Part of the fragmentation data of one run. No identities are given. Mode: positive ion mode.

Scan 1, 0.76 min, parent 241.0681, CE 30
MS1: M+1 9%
59.9063:594 143.0097:667 164.9493:999 183.0033:663

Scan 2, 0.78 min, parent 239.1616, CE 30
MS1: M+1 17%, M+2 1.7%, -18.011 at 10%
54.0092:455 104.8762:518 164.9560:999 165.0057:737

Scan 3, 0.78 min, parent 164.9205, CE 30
53.4449:31 54.7815:32 68.3861:29 68.4626:34 105.7202:35 164.9205:999

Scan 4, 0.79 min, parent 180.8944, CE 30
76.0488:374 83.0768:337 89.1115:385 93.9539:343 164.9509:862 165.0005:427 170.0407:414 180.8948:999

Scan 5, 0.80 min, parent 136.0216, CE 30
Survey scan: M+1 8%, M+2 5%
109.0112:22 136.0219:999

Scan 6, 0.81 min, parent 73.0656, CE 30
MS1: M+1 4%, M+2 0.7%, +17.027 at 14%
53.0031:42 55.0188:31 55.0551:181 57.0343:19 64.0170:15 73.0656:999

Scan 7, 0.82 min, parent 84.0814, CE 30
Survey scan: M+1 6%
53.0031:555 55.0551:649 56.0503:999 66.9319:479 67.0552:654

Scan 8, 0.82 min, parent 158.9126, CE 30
57.0344:305 91.0554:311 117.0704:377 131.0858:999

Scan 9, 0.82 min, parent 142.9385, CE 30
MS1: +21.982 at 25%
51.9528:542 55.0551:999 60.0454:884 88.1135:472

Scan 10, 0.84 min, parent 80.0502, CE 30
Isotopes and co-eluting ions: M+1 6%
80.0502:999

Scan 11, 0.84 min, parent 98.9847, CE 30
55.0550:6 79.0550:23 80.9744:39 81.0707:71 98.9848:999

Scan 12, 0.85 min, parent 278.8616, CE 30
57.0708:93 149.0235:999 180.8946:26

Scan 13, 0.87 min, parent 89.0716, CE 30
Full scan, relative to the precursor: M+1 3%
72.0452:999 89.0716:58

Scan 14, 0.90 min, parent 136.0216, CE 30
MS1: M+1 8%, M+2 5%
109.0111:9 136.0218:999

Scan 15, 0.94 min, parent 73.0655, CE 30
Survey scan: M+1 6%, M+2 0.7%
53.0031:45 53.8189:16 55.0188:23 55.0551:120 55.9660:15 71.0499:19 73.0656:999

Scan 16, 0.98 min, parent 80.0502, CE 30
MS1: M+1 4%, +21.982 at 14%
53.0395:18 61.0114:13 63.9986:47 65.0018:6 80.0502:999

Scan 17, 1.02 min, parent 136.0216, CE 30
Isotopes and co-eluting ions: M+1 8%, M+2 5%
109.0110:19 136.0218:999

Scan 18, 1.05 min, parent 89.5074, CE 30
56.9656:35 71.0299:20 72.0452:999 72.0816:40 72.9379:26 73.0485:42 87.0047:22

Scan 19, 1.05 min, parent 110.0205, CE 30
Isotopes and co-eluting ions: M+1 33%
67.0550:59 72.9380:65 74.9984:41 77.9994:173 87.0047:999

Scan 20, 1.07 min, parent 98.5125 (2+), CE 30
55.0551:54 56.9657:107 57.0344:31 71.0500:29 71.9410:49 72.9379:242 74.9985:58 77.5011:43 77.9995:162 79.0549:210 81.0706:616 86.5062:102 87.0047:891 87.5066:58 90.9483:28 96.0100:37 108.9587:83 112.9672:119 113.9641:999 131.9745:225

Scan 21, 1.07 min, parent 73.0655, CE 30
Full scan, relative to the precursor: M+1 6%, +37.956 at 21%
53.0030:39 55.0552:200 60.3367:20 64.1053:20 73.0656:999

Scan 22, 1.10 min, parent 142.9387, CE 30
55.0551:32 56.9431:163 60.0453:83 60.9874:399 69.0709:21 72.9381:126 78.9978:173 83.0863:35 84.9604:197 97.0082:66 102.0136:351 113.9642:97 120.0239:999

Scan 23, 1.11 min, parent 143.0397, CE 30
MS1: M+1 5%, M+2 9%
55.0551:28 60.0452:58 60.9874:331 78.9978:166 84.9604:372 97.0081:69 102.0136:329 120.0240:999

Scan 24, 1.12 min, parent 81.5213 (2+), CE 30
53.0395:91 54.1949:39 54.6884:37 56.9657:335 63.0073:118 65.9944:550 67.5108:44 71.0299:305 71.1176:44 73.5671:39 75.4290:42 79.0549:999 88.7460:42 96.7957:42 98.2495:48 134.6573:52 138.8709:46

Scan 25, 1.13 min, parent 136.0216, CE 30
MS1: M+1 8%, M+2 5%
109.0111:19 136.0218:999

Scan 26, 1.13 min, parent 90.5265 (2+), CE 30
56.9657:999 58.5055:96 63.0087:22 65.0394:36 67.5109:180 70.0134:33 71.9299:28 72.0816:102 72.9380:156 73.0483:136 76.5159:33 79.0187:109 85.1328:23 164.9657:31 176.0486:20

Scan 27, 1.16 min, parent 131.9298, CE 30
71.9302:109 72.9379:999 86.0607:45 87.0560:37 89.9406:188 90.0556:914 90.9039:254 90.9483:71 113.9641:303

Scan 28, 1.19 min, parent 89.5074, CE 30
56.9656:38 72.0452:999 72.0817:44 72.9379:31 73.0485:43

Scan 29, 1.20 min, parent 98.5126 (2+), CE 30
55.0552:107 56.9431:49 56.9657:100 57.0345:33 71.0500:37 71.9411:49 72.9380:180 74.9983:68 77.5012:31 77.9995:121 79.0550:312 81.0706:999 86.5063:76 87.0047:765 87.5061:48 108.9588:51 112.9672:104 113.9641:736 131.9745:173

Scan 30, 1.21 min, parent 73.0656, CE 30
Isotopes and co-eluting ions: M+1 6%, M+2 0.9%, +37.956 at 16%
53.0031:36 55.0187:30 55.0551:281 67.5135:16 73.0656:999

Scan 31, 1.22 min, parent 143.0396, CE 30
55.0550:117 55.9354:22 56.9430:47 57.9434:29 60.0452:50 60.9873:300 69.0707:25 71.0500:36 72.9379:92 73.9384:34 78.9979:176 83.0863:43 84.9604:927 97.0084:51 97.1013:28 102.0136:288 106.0187:26 113.9643:34 120.0239:999 128.9508:35 138.0805:24

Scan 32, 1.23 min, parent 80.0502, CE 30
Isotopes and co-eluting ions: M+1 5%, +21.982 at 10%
53.0395:24 56.9656:11 61.0115:19 63.9986:79 65.0019:9 65.9943:6 80.0502:999

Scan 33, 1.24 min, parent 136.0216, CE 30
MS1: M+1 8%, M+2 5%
109.0112:22 136.0217:999

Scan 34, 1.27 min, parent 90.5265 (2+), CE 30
56.9657:999 58.5055:106 63.0084:30 65.0394:79 67.5107:146 71.9302:35 72.0816:103 72.9379:548 73.0486:112 76.5160:86 79.0187:99 145.9092:20 164.9380:23 164.9630:28

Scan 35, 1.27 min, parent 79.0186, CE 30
56.9657:237 58.5056:26 60.9874:47 61.0115:288 62.0193:68 62.9908:34 63.9986:936 67.5106:37 79.0219:999

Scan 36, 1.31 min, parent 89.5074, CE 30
56.9656:48 72.0452:999 72.0815:44 72.9379:46 73.0484:46 87.0046:39

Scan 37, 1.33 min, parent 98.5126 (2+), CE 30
55.0551:45 56.9431:24 56.9657:76 65.9931:33 71.0501:21 71.9409:49 72.9379:224 74.9985:55 77.5010:29 77.9995:205 79.0550:155 81.0706:506 86.5062:118 87.0047:873 87.5059:51 90.9484:31 96.0099:33 108.9587:65 112.9671:130 113.9641:999 131.9745:218

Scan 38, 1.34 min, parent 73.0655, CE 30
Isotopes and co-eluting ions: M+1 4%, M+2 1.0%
53.0032:34 55.0187:31 55.0552:239 55.2663:20 57.0343:18 58.0422:43 64.9134:20 73.0656:999

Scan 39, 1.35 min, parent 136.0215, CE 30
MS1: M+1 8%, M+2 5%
109.0112:17 136.0217:999

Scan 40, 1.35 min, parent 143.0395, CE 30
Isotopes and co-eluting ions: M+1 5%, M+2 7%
55.0551:24 56.9431:25 60.0452:26 60.9873:396 72.9379:41 78.9978:195 84.9604:668 97.0082:79 102.0135:340 120.0238:999

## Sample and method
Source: Homo sapiens
MS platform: Thermo Q Exactive Orbitrap
Time: 24 h
Material: cultured cells
Method: positive mode, reversed phase
Strain: T24 bladder cancer cell line
Sample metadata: treatment: Hypoxia plus glucose restriction; sample source: T24 cells
Project: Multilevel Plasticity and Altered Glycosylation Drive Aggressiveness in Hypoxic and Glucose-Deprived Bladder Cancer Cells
